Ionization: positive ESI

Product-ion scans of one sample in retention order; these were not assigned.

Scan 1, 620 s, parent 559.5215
m/z 91.0630(4),132.9845(3),169.1950(4),184.0123(3),217.1069(5),229.0995(3),281.2940(7),282.2767(9),283.2502(4),320.1912(4),429.2208(3),439.0070(5),557.4308(6),559.5167(100)

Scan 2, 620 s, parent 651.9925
m/z 214.1577(8),251.1317(9),263.0037(9),282.2720(8),283.2658(8),327.1047(10),375.2739(8),437.0428(10),479.2635(8),641.0094(10),648.4594(15),649.4441(13),649.6364(8),651.9951(100)

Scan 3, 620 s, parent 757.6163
m/z 757.6158(100)

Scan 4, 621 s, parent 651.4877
m/z 178.8884(4),188.9569(3),283.2073(4),313.1256(4),323.1429(3),329.2751(4),347.1543(5),442.9251(3),562.5942(4),648.2880(4),648.4553(6),649.4427(6),649.9624(4),651.4949(100)

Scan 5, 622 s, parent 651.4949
m/z 85.1050(5),123.0417(3),253.2893(4),369.4139(3),384.7617(4),466.0403(4),488.9893(4),648.4481(5),648.5372(6),648.9437(5),649.4559(5),649.5037(4),649.6671(3),651.4926(100)

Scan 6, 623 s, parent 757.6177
m/z 757.6176(100)

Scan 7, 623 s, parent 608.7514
m/z 80.9476(9),130.0973(15),140.0891(7),163.1042(7),243.1738(8),339.1286(8),368.3362(7),540.1249(11),545.0704(8),562.7621(14),605.4257(14),606.3566(8),606.4178(17),608.7529(100)

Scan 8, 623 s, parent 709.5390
m/z 96.9220(8),197.0160(6),234.1763(7),280.1982(7),375.0251(7),434.1820(6),544.8340(6),704.6176(8),707.0684(14),707.4698(10),707.5071(11),707.5353(12),707.6131(12),709.5347(100)

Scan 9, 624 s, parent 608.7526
m/z 130.0970(15),231.0996(9),243.1739(8),258.0927(11),283.1192(8),299.0573(10),301.2096(9),368.3366(33),369.3614(9),444.2328(10),589.4801(12),605.4211(14),606.5613(27),608.7520(100)

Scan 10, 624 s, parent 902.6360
m/z 115.1085(12),253.1008(12),455.8013(11),523.2238(11),529.3668(11),748.5280(11),787.3868(11),843.5817(12),853.2242(11),856.9107(17),860.5765(14),900.2838(15),901.0390(15),902.6369(100)

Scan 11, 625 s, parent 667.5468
m/z 80.9510(3),157.0997(3),383.2095(3),607.9869(3),611.3290(3),629.4415(3),664.4685(6),664.6128(3),664.9638(5),665.4805(7),665.5607(4),665.6018(3),665.9459(3),667.5477(100)

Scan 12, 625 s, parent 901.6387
m/z 226.9090(7),297.0695(7),301.2269(8),321.1349(9),380.1886(10),624.4232(8),814.5704(9),856.4434(10),884.8416(8),898.3862(8),898.6152(15),899.1557(19),899.6414(12),901.6315(100)

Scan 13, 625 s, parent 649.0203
m/z 203.0379(56),226.9795(79),253.2871(92),271.1166(48),368.3304(49),389.2204(46),411.3247(57),418.3419(49),419.3324(54),457.1163(57),460.8973(49),589.9932(54),645.3521(48),645.6923(100)

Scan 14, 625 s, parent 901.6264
m/z 173.0820(7),329.1998(7),330.7234(7),347.1035(7),473.1958(8),641.5197(7),799.5256(9),898.3922(13),898.6255(11),898.8705(11),899.1378(7),899.6306(10),899.6747(16),901.6349(100)

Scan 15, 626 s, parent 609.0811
m/z 130.0964(14),204.9813(8),217.1039(13),282.2818(8),297.3025(11),325.2979(8),347.2756(8),441.3034(8),603.4095(11),606.5178(8),606.5980(22),607.2138(11),607.5203(13),609.0850(100)

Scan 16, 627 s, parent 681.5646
m/z 133.9820(9),177.0923(11),196.0440(10),237.1217(11),276.8672(10),297.1252(9),363.2228(9),371.2701(9),651.4999(12),663.4581(13),674.5146(10),678.4993(13),678.6449(11),681.5604(100)

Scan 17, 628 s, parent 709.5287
m/z 139.0763(7),181.1063(7),370.7700(7),383.1762(9),391.2992(7),423.3348(6),448.5483(10),685.0263(8),707.2112(11),707.3415(7),707.4322(9),707.5102(21),707.6157(41),709.5338(100)

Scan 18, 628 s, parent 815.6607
m/z 155.1520(3),217.0849(3),221.1120(4),229.1413(4),476.0001(3),755.9575(3),760.1761(3),781.7347(4),811.4633(4),811.6089(5),812.7298(3),813.6415(24),814.0474(4),815.6581(100)

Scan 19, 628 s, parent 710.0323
m/z 102.9762(10),251.1281(9),335.1791(10),516.0182(9),652.0041(12),653.5563(9),678.1658(10),685.0161(11),707.4694(23),707.5749(21),707.6239(19),707.7666(10),708.5062(11),710.0352(100)

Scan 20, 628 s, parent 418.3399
m/z 155.0487(7),171.0983(6),177.1060(7),192.9823(7),218.8683(6),249.0688(6),279.1258(6),301.1422(6),321.0916(6),359.2393(6),365.8537(6),383.7930(8),416.2825(7),418.3380(100)

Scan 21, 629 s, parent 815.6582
m/z 301.2193(2),722.5213(2),754.3296(2),759.5271(3),769.0641(1),776.7679(2),789.5394(2),811.5806(2),812.0881(3),812.5613(2),813.6427(11),813.6853(3),814.0500(4),815.6575(100)

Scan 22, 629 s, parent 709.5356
m/z 97.0649(6),111.1137(6),173.0737(6),197.0819(5),365.1866(5),438.2781(5),705.5025(6),706.4915(8),706.7137(7),707.0666(8),707.5011(10),707.5648(10),707.6151(22),709.5352(100)

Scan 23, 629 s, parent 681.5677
m/z 117.9562(6),123.0431(5),209.0770(5),215.0770(9),258.1512(6),302.9497(6),347.9882(7),435.9409(5),545.8628(5),666.6404(7),678.4384(6),679.5189(7),679.9787(6),681.5657(100)

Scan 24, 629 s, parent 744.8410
m/z 135.0029(54),135.1164(24),203.0493(23),217.0537(24),239.1615(28),262.2028(44),296.2289(31),314.2095(23),587.4952(25),659.3766(29),683.4498(35),741.5243(39),741.5826(44),744.8457(100)

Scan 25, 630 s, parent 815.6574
m/z 383.1808(1),439.7726(1),505.3173(1),526.3489(1),563.3838(1),760.2457(1),760.8663(1),812.7059(1),812.9708(1),813.3991(1),813.5703(3),813.6503(3),814.0480(1),815.6569(100)

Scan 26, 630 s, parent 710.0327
m/z 90.0625(6),187.1134(6),339.2698(7),360.2411(7),418.3391(7),424.3723(7),521.1425(8),651.5146(7),690.6664(5),707.4989(13),707.6187(36),708.0472(6),708.5155(6),710.0364(100)

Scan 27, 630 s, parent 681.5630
m/z 116.9454(8),118.9707(6),122.0357(6),251.0918(6),253.1812(5),278.2870(6),348.0724(5),391.7428(7),611.2586(5),643.0085(6),648.3521(6),678.4913(10),679.5817(6),681.5625(100)
